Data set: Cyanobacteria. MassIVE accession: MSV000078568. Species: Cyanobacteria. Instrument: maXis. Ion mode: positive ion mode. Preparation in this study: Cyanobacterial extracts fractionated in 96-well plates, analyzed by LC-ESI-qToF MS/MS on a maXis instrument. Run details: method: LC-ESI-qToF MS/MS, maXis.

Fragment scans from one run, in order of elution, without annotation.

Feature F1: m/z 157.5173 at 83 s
75.892 6
97.994 55
107.000 79
107.997 8
112.073 5
116.005 100
117.003 10
125.011 13
126.012 6
137.001 28
137.999 9
138.995 10
141.092 22
142.092 7
146.008 65
147.006 10
148.005 9
155.019 5

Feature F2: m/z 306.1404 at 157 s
98.060 81
101.055 98
105.067 96
125.891 72
136.119 77
150.954 75
153.020 86
168.090 89
178.065 98
184.859 84
197.083 89
230.956 79
254.982 81
263.123 95
265.122 100
278.192 75
287.951 98
289.056 74

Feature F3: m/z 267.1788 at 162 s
130.974 23
137.071 31
151.087 100
152.090 24
167.046 71
167.084 35
168.045 19
171.007 20
190.085 21
193.131 26
200.052 22
207.150 52
208.150 20
221.166 25
223.143 29
225.150 20
228.080 24
265.119 33

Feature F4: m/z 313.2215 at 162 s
105.075 26
108.862 28
127.086 43
140.109 29
151.091 35
174.901 25
178.086 29
192.100 26
192.909 26
195.068 27
196.120 27
221.163 26
235.142 36
249.123 30
259.030 33
266.201 25
298.149 29
311.195 100

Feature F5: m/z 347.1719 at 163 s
110.063 11
127.050 9
140.106 10
162.064 10
180.104 11
193.139 9
203.089 10
207.148 13
215.118 11
234.063 16
235.144 100
241.015 9
250.132 10
269.124 39
303.172 10
308.971 9
344.699 10
345.212 26

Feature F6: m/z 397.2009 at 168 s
140.105 27
179.964 24
218.191 25
237.125 28
249.122 39
252.153 37
257.128 100
259.105 28
264.126 24
275.137 34
280.150 24
319.062 27
343.202 97
344.207 36
379.179 91
380.180 44
381.177 40
395.177 31

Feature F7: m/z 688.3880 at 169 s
260.136 39
313.155 58
325.100 46
359.721 38
361.165 37
369.137 50
401.159 72
437.170 59
465.209 39
497.286 54
502.104 42
522.291 40
539.281 100
540.279 43
569.261 41
649.334 40
670.355 47
686.332 44

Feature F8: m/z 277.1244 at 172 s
115.057 58
121.066 82
137.034 57
140.108 87
160.074 94
162.089 80
168.113 56
174.071 65
186.120 56
199.105 54
218.043 70
230.192 55
253.014 63
257.133 100
260.114 62
275.108 71
275.180 90
275.212 65

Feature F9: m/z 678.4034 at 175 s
131.083 18
134.095 53
135.095 26
180.097 19
186.092 35
192.101 20
204.102 98
205.103 37
271.187 21
289.190 61
290.194 20
291.168 35
317.186 17
342.213 16
388.225 26
389.232 33
549.305 100
550.308 34

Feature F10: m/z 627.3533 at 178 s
68.994 22
170.099 21
226.118 27
250.142 26
272.119 43
287.164 21
309.170 21
331.161 64
332.168 25
332.195 27
378.200 100
379.207 29
380.208 34
390.204 46
391.207 23
489.276 27
561.691 24
624.287 37

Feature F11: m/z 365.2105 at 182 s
105.071 76
131.085 35
146.096 100
170.113 35
180.068 35
205.087 41
220.132 95
221.136 71
223.096 47
234.111 43
252.935 38
257.132 42
291.165 95
292.172 42
318.205 44
321.162 44
363.182 78
363.241 42

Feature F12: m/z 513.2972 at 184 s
111.044 25
134.095 26
219.108 26
266.150 30
279.128 28
288.135 27
289.131 34
402.233 26
415.706 30
502.231 29
509.266 30
509.751 41
510.253 100
510.321 31
510.750 43
511.249 92
511.319 28
511.753 51

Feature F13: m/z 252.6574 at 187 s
101.013 34
113.070 64
138.094 29
138.129 41
140.111 54
144.088 34
146.099 40
156.092 31
199.094 31
208.120 36
220.209 39
221.081 37
226.157 54
235.107 100
235.166 43
244.149 40
250.131 29
251.139 69

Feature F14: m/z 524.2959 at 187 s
145.108 6
192.174 7
247.149 7
254.166 100
255.170 13
256.087 6
256.165 36
348.244 32
349.244 7
350.243 27
391.249 10
409.265 12
435.240 49
436.236 11
437.234 7
506.273 8
520.758 6
522.271 25

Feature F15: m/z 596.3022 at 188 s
125.068 17
151.092 15
158.099 13
219.193 20
235.149 13
244.167 13
254.167 100
256.162 25
263.138 28
384.254 13
392.231 21
394.231 18
499.280 18
516.299 43
517.105 17
517.302 16
518.295 24
551.318 20

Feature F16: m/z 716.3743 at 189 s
158.893 11
233.103 11
262.047 12
313.151 15
327.172 17
384.184 15
398.206 11
409.264 100
410.260 20
411.257 28
412.258 13
490.322 11
501.247 11
521.275 26
539.278 63
540.286 26
542.291 11
654.780 12

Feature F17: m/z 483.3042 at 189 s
111.046 16
141.109 15
178.092 16
191.115 34
206.168 17
220.207 37
221.135 14
234.159 100
235.165 19
246.158 40
253.080 11
254.168 13
286.138 12
314.283 11
381.241 20
468.225 11
472.770 12
481.254 13

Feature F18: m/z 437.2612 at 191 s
121.069 8
205.186 12
218.125 9
218.195 10
220.204 13
243.040 9
249.122 11
254.167 98
255.173 14
256.167 13
257.168 13
347.206 9
348.249 17
375.303 16
389.160 8
392.248 12
422.732 9
437.256 100

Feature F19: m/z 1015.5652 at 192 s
207.098 74
230.763 62
237.170 63
241.074 65
292.157 81
298.143 76
308.165 68
365.280 66
393.281 79
412.090 66
416.094 63
487.229 68
512.221 65
527.294 68
555.257 100
786.278 93
910.445 68
1012.568 65

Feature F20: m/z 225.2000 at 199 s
116.975 8
119.082 9
145.931 10
146.990 10
158.953 10
161.095 8
163.144 9
165.100 8
175.027 9
195.072 9
196.059 10
197.063 10
205.121 8
205.161 9
207.178 8
208.187 8
213.995 9
225.196 100

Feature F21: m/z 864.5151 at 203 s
91.058 11
183.948 11
199.065 10
225.124 10
231.114 11
249.128 16
250.125 15
267.171 100
268.176 12
334.216 10
345.947 10
460.105 10
497.227 11
565.984 10
567.282 13
719.495 11
768.023 10
864.514 22

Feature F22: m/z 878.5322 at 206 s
143.969 10
226.895 12
249.123 40
249.168 13
250.131 15
267.170 100
268.177 24
269.134 14
289.239 10
310.193 12
479.132 10
545.351 10
554.121 10
563.330 10
594.450 10
611.320 10
876.501 11
878.523 33

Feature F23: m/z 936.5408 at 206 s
123.084 9
140.106 8
185.100 9
190.046 8
226.128 8
242.224 9
249.123 20
257.147 8
267.171 100
268.172 15
269.178 17
295.205 12
317.154 16
410.164 8
421.198 9
588.826 8
819.664 9
934.492 10

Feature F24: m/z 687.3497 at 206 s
130.032 71
165.051 59
194.058 60
203.100 60
208.127 57
256.207 59
257.125 63
293.116 63
314.160 63
336.161 91
384.124 70
391.148 61
498.276 70
539.285 71
540.292 78
624.342 58
666.279 76
685.365 100

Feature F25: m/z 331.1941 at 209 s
95.087 29
137.100 25
149.055 34
151.076 41
172.951 26
178.093 28
199.149 27
203.168 29
205.038 32
208.133 27
217.124 27
221.097 27
255.113 29
270.148 26
315.194 48
329.177 44
329.233 100
331.189 36

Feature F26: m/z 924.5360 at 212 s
127.084 11
153.100 10
176.060 8
249.127 11
249.165 9
267.169 92
268.171 34
281.154 8
317.152 25
329.197 8
331.164 11
338.181 7
437.188 8
920.543 8
922.008 100
922.509 28
923.006 25
924.545 12

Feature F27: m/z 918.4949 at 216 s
127.088 20
165.067 26
220.148 19
249.125 100
250.123 62
267.171 50
281.186 33
283.119 24
301.158 31
302.152 25
306.155 22
359.013 20
382.947 21
677.980 24
678.373 22
772.130 22
789.982 24
888.479 21

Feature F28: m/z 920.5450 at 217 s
178.125 12
193.872 11
221.127 10
226.958 12
249.123 100
250.130 15
267.168 21
281.196 15
301.158 22
321.148 11
360.148 10
367.038 11
425.185 11
577.348 11
621.824 12
789.997 13
844.497 10
888.492 24

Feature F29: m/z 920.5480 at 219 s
160.860 13
180.072 12
219.098 10
228.125 10
239.103 10
247.173 10
249.123 100
250.126 32
267.168 36
281.188 10
295.200 15
301.159 14
351.173 10
570.237 10
643.090 10
712.471 11
789.986 13
889.513 15

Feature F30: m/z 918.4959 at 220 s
127.086 9
165.097 10
220.207 11
249.124 100
250.125 13
255.132 9
263.210 11
283.113 9
333.167 10
383.188 9
506.202 11
694.449 11
697.021 9
708.827 10
739.079 9
888.489 10
889.523 9
918.496 23
